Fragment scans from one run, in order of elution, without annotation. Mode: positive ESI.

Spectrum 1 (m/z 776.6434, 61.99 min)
183.986/999 184.988/219 186.007/52 635.752/18 652.662/125

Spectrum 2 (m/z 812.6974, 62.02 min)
120.966/44 125.000/31 146.982/417 184.073/999 207.998/207 266.286/36 284.295/111 341.309/26
605.546/63 606.616/31 607.562/41 607.628/36 627.530/24 628.600/417 629.606/380 632.634/393
752.594/138 753.601/159

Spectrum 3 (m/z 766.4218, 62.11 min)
120.966/191 121.101/44 146.982/158 164.008/284 184.073/999 185.077/46 279.269/47 294.315/79
295.319/94 307.300/48 321.315/46 322.347/54 323.350/56 603.573/73 625.557/71 668.474/155
707.499/90 723.530/215

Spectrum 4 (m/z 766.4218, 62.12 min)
183.994/113 294.358/25 378.273/23 400.324/34 406.424/58 414.362/16 428.407/40 603.714/32
619.772/23 625.584/161 641.746/28 643.704/45 668.581/254 706.729/18 707.586/477 723.593/999
748.708/41 749.641/39

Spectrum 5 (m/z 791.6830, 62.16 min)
184.009/999 184.999/210 186.007/68 605.829/68 606.671/518 693.545/23 732.799/16 772.844/20
773.937/53

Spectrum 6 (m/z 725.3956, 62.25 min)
237.300/13 333.392/254 333.994/12 340.075/249 349.895/13 351.386/999 364.397/11 706.512/30
707.827/96 708.481/413

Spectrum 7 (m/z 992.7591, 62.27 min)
603.600/11 650.759/77 651.456/13 668.716/999 731.425/14 774.804/11 808.760/10 810.822/33
830.625/443 831.312/22 860.823/15 932.750/15 933.681/16 934.777/11 956.966/16 974.907/122
975.747/66

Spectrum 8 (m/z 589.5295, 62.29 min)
235.289/32 247.145/35 265.245/36 289.309/62 293.356/39 307.332/285 463.404/59 505.651/58
515.611/34 531.522/152 543.721/67 545.667/34 553.436/105 559.760/32 561.748/32 571.629/999
572.737/163 573.537/47

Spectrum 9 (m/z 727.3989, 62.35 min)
333.386/356 334.321/160 339.996/177 340.985/123 342.039/206 351.337/999 352.367/464 353.363/803
364.349/161 365.419/94 454.381/131 628.527/114 667.657/175 668.657/376 669.690/95 683.594/158
709.831/704 710.462/638

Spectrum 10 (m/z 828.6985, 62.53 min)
184.017/999 185.039/167 628.947/19 629.687/217 643.639/35 648.809/18 666.818/164 685.794/52
686.754/49 687.731/401 705.793/26 727.682/32 769.676/92 770.782/27 785.655/250 810.095/41
810.827/292 811.761/29

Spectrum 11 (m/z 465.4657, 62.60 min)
111.145/547 125.093/575 135.050/544 153.095/541 163.143/566 181.166/558 185.131/533 191.143/608
195.170/617 205.201/563 209.193/636 223.219/679 237.253/762 251.304/640 265.292/645 279.321/999
293.363/676 307.372/695

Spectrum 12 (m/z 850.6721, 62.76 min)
184.074/116 850.675/999

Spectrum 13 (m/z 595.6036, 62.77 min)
310.385/999 311.339/462 312.323/71 327.390/174 328.390/281 329.375/105 576.743/71 577.687/103

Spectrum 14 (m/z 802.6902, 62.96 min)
184.032/999 185.032/123 603.748/18 661.745/58 759.696/37 783.838/34 784.899/108

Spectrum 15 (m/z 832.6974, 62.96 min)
104.107/12 125.000/33 184.073/999 185.077/112 350.378/21 385.274/106 448.355/29

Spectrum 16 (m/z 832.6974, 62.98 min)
184.029/258 184.969/35 385.316/249 446.457/19 448.412/999 449.147/10 474.445/19 633.755/15
647.826/11 691.703/22 788.743/18 789.694/51 814.696/217

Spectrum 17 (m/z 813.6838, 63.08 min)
184.009/999 208.019/35 628.649/110 629.686/29 630.756/60 631.736/85 632.744/247 633.725/67
634.790/26 649.747/43 650.743/125 651.774/33 672.724/33 689.804/40 752.681/55 753.692/446
754.671/187 795.787/225

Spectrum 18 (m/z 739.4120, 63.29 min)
340.005/271 347.383/351 365.363/999 441.264/66 470.361/82 592.718/195 593.760/54 614.670/162
615.744/94 618.713/332 619.717/262 640.677/285 641.674/200 679.620/64 680.641/50 720.796/87
721.763/232 722.441/414

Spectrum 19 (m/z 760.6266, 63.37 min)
184.043/229 281.075/82 282.069/40 283.075/50 364.318/58 365.332/66 392.364/71 393.363/91
394.366/40 420.420/93 421.410/145 422.370/77 431.161/44 503.162/40 504.214/43 505.187/106
619.707/999 742.726/61

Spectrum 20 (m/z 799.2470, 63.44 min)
184.016/999 185.081/63 420.413/30 421.382/23 435.475/40 497.578/40 613.517/27 616.800/51
618.786/44 634.692/25 657.731/154 658.818/59 738.850/174 739.692/618 740.760/133 755.602/50
780.882/81 781.795/141

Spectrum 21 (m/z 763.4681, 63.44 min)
149.045/40 184.073/999 185.077/120 186.078/39 281.051/32 282.051/35 283.048/51 284.050/28
300.062/24 301.059/36 302.059/25 322.014/34 343.015/34 344.016/29 357.069/26 358.067/26
417.035/30 418.034/37

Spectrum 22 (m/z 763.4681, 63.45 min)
183.985/893 281.026/199 282.010/261 283.021/453 284.029/309 322.012/206 389.434/393 407.423/999
431.097/233 432.102/298 433.094/140 505.142/228 506.105/510 507.150/369 508.143/392 621.670/427
622.691/265 746.249/367

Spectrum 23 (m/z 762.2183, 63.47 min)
149.045/96 184.073/999 185.077/136 221.084/64 281.051/84 282.051/61 283.048/103 299.062/74
300.062/53 301.059/88 341.018/42 343.015/86 357.068/72 361.026/55 417.035/82 418.035/49
419.033/46 431.088/50

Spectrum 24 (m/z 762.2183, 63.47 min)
184.010/435 281.066/312 282.033/230 283.056/403 284.036/141 285.032/97 301.048/85 357.091/86
430.172/113 431.143/238 432.146/155 433.219/152 504.226/140 505.179/412 506.168/324 507.183/394
619.708/83 620.722/999

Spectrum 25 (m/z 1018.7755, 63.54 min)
414.020/213 609.768/148 627.810/190 632.677/148 658.678/184 676.734/676 694.199/143 838.946/170
856.682/513 879.641/262 933.700/142 943.020/153 959.758/214 960.751/362 962.784/269 1000.679/999
1001.444/624 1010.373/248

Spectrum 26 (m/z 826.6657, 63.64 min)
183.960/954 627.602/155 633.745/43 634.686/43 643.659/52 644.773/181 645.746/647 646.704/915
647.663/76 648.721/93 662.755/57 663.730/304 664.717/369 685.678/288 725.590/45 766.675/647
767.664/999 808.854/40

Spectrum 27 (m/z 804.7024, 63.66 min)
183.961/999 184.899/94 420.366/12 605.630/113 663.658/131 680.702/181 745.554/22 761.648/23
785.821/46 786.749/64

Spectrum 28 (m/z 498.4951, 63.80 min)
184.207/54 240.269/488 241.272/568 242.276/77 244.264/70 245.267/61 268.300/711 269.303/999
270.307/136 272.294/72 273.298/80 296.331/349 297.335/716 298.339/124 301.325/62 353.399/53
479.538/675 480.542/307

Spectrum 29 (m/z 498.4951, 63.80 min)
479.678/999 481.547/102

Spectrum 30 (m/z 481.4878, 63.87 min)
109.114/46 111.085/68 121.095/40 123.102/42 125.089/53 135.087/47 139.111/54 149.112/46
153.094/50 167.150/45 191.194/41 195.188/46 209.217/50 223.236/46 224.243/52 238.261/42
266.319/45 427.510/999

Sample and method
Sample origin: Homo sapiens
MS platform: LTQ Orbitrap Velos
Study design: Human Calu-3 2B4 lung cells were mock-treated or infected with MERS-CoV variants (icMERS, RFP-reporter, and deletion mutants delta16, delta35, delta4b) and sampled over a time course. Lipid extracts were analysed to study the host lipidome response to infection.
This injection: treatment: MERS-CoV delta35 mutant infection; material: Calu-3 2B4 cells; time: 12 hours; method: lipidomics, positive mode
Dataset: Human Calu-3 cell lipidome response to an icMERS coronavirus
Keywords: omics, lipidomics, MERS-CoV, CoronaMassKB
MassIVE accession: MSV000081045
